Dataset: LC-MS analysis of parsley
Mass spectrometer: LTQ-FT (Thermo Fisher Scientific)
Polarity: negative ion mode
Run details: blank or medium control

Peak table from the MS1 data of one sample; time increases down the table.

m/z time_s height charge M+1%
552.5064 4914 2.0e3 - -
442.0070 4914 1.4e3 - -
480.4293 4917 1.4e3 - -
581.5963 4924 3.1e3 - -
530.9676 4927 3.5e3 - -
313.2388 4930 1.0e3 - -
312.1724 4930 8.1e2 - -
581.5656 4933 2.4e3 - -
526.1793 4933 2.2e3 - -
736.6854 4936 2.0e3 - -
442.0190 4936 1.4e3 - -
451.3545 4936 1.3e3 - -
552.5452 4943 1.2e3 - -
650.0419 4946 2.3e3 - -
526.2268 4946 2.2e3 - -
480.4641 4946 2.0e3 - -
442.0306 4946 1.2e3 - -
409.2864 4946 1.1e3 - -
381.0604 4946 9.7e2 - -
356.4765 4946 9.4e2 - -
502.3014 4946 8.6e2 - -
334.8718 4946 8.5e2 - -
581.6096 4949 2.8e3 - -
650.0321 4949 2.4e3 - -
340.2037 4952 4.2e3 1 9
526.2470 4952 1.7e3 - -
526.2379 4952 1.7e3 - -
581.6392 4952 1.7e3 - -
831.5024 4961 1.9e3 - -
442.0197 4961 1.4e3 - -
381.0541 4961 1.1e3 - -
356.4716 4961 1.0e3 - -
920.8625 4961 9.2e2 - -
581.5998 4968 3.4e3 - -
526.2108 4968 2.8e3 - -
736.6852 4968 1.9e3 - -
381.0498 4968 1.1e3 - -
502.2915 4968 1.0e3 - -
425.0181 4968 9.1e2 - -
1227.7805 4968 8.8e2 - -
480.4537 4971 2.2e3 - -
803.5636 4971 1.8e3 - -
1381.2450 4971 1.6e3 - -
1105.0093 4971 1.4e3 - -
920.8480 4971 8.8e2 - -
315.7291 4971 8.3e2 - -
526.1972 4977 2.1e3 - -
581.5836 4977 2.0e3 - -
736.6705 4977 1.4e3 - -
442.0081 4977 1.0e3 - -
409.2688 4977 9.7e2 - -
381.0442 4977 8.3e2 - -
334.8559 4977 8.1e2 - -
804.5058 4980 2.4e3 - -
480.4421 4980 1.6e3 - -
794.4770 4980 1.5e3 1 35
690.6243 4980 1.4e3 - -
442.0147 4980 1.4e3 - -
285.2074 4980 1.2e3 - -
490.1297 4984 1.0e3 - -
784.4480 4987 3.7e3 1 53
581.6127 4987 3.0e3 - -
526.2204 4987 2.8e3 - -
480.4950 4987 1.1e3 - -
1078.7671 4987 8.7e2 - -
526.2352 4990 1.4e3 - -
487.2899 4990 1.1e3 - -
789.3190 4990 8.9e2 - -
650.0386 4993 2.7e3 - -
356.4783 4993 9.4e2 - -
526.2279 4996 2.5e3 - -
613.9272 4996 2.0e3 - -
480.4684 4996 1.8e3 - -
442.0317 4996 1.2e3 - -
409.2899 4996 1.1e3 - -
381.0625 4996 9.3e2 - -
1227.8177 4996 8.3e2 - -
650.0082 4999 2.5e3 - -
802.5601 5003 3.3e3 - -
356.4678 5003 1.2e3 - -
736.7102 5006 1.7e3 - -
690.6664 5006 1.7e3 - -
552.5378 5006 1.5e3 - -
850.0453 5006 1.2e3 - -
789.3294 5006 9.6e2 - -
502.3079 5006 9.0e2 - -
334.8740 5006 8.8e2 - -
650.0213 5012 3.0e3 - -
613.9131 5012 2.4e3 - -
480.4738 5012 1.7e3 - -
334.8616 5012 9.9e2 - -
650.0488 5015 2.4e3 - -
1105.0653 5015 1.1e3 - -
480.4533 5019 1.9e3 - -
442.0176 5019 1.2e3 - -
650.0063 5022 2.8e3 - -
334.8575 5022 1.1e3 - -
581.5869 5025 3.2e3 - -
526.1992 5025 3.0e3 - -
613.8961 5025 2.3e3 - -
480.4440 5025 2.2e3 - -
736.6739 5025 2.1e3 - -
690.6322 5025 2.0e3 - -
552.5085 5025 1.7e3 - -
442.0095 5025 1.5e3 - -
356.4610 5025 1.3e3 - -
409.2685 5025 1.2e3 - -
850.0037 5025 1.2e3 - -
381.0438 5025 1.1e3 - -
502.2817 5025 9.7e2 - -
744.9532 5028 1.8e3 1 27
409.2769 5035 1.1e3 - -
315.2544 5038 1.4e3 - -
581.6090 5041 2.9e3 - -
650.0320 5041 2.6e3 - -
613.9197 5041 2.2e3 - -
552.5292 5041 1.7e3 - -
850.0287 5041 1.6e3 - -
442.0187 5041 1.4e3 - -
581.6156 5045 3.0e3 - -
526.2242 5045 2.8e3 - -
690.6660 5045 1.7e3 - -
850.0420 5045 1.5e3 - -
1004.5926 5045 1.2e3 - -
789.3296 5045 8.9e2 - -
920.8799 5045 8.5e2 - -
789.3141 5048 1.1e3 - -
334.8671 5048 1.1e3 - -
1004.5752 5048 1.1e3 - -
1227.8010 5048 8.1e2 - -
357.2470 5057 1.3e3 - -
650.0202 5061 3.0e3 - -
690.6453 5061 2.1e3 - -
832.5055 5064 9.5e2 - -
480.4745 5067 1.3e3 - -
467.2327 5067 9.8e2 - -
829.5799 5067 8.0e2 - -
581.6261 5070 2.2e3 - -
526.2337 5070 1.9e3 - -
613.9354 5070 1.6e3 - -
489.2776 5074 8.0e2 - -
442.0203 5077 1.4e3 - -
381.0529 5077 1.3e3 - -
845.3230 5077 1.1e3 1 52
581.5940 5080 2.8e3 - -
430.9739 5080 2.0e3 - -
613.9032 5080 2.0e3 - -
552.5146 5080 1.5e3 - -
526.1992 5083 1.4e3 - -
480.4459 5083 9.5e2 - -
528.9721 5087 9.7e2 - -
461.2550 5090 9.1e2 - -
736.6966 5093 2.2e3 - -
526.2218 5096 3.3e3 - -
613.9260 5096 2.5e3 - -
480.4651 5096 2.4e3 - -
552.5354 5096 1.8e3 - -
442.0330 5096 1.6e3 - -
409.2883 5096 1.3e3 - -
502.3089 5096 1.2e3 - -
526.2147 5100 3.3e3 - -
356.4769 5100 1.2e3 - -
334.8726 5100 1.1e3 - -
850.0552 5103 1.0e3 - -
650.0656 5103 8.3e2 - -
356.4691 5106 1.2e3 - -
425.0195 5109 8.1e2 - -
171.1390 5112 8.5e2 - -
741.4704 5112 8.1e2 - -
650.0267 5116 3.1e3 - -
442.0259 5116 1.4e3 - -
409.2804 5116 1.3e3 - -
581.6207 5122 2.9e3 - -
526.2305 5122 2.6e3 - -
650.0483 5122 2.5e3 - -
243.1606 5122 2.2e3 1 17
480.4707 5122 2.1e3 - -
613.9327 5122 1.9e3 - -
736.7189 5122 1.8e3 - -
552.5418 5122 1.7e3 - -
690.6748 5122 1.6e3 - -
409.2939 5122 9.6e2 - -
467.2328 5125 1.0e3 - -
581.5888 5132 2.3e3 - -
650.0081 5132 2.1e3 - -
526.1949 5132 1.9e3 - -
613.8976 5132 1.6e3 - -
690.6313 5132 1.6e3 - -
736.6711 5132 1.5e3 - -
1381.2632 5138 1.7e3 - -
334.8614 5138 8.5e2 - -
581.6280 5148 2.3e3 - -
650.0535 5148 2.1e3 - -
526.2352 5148 2.1e3 - -
736.7261 5148 1.5e3 - -
480.4762 5148 1.4e3 - -
581.6005 5154 3.4e3 - -
277.1449 5154 3.3e3 1 21
526.2122 5154 3.1e3 - -
480.4554 5154 2.3e3 - -
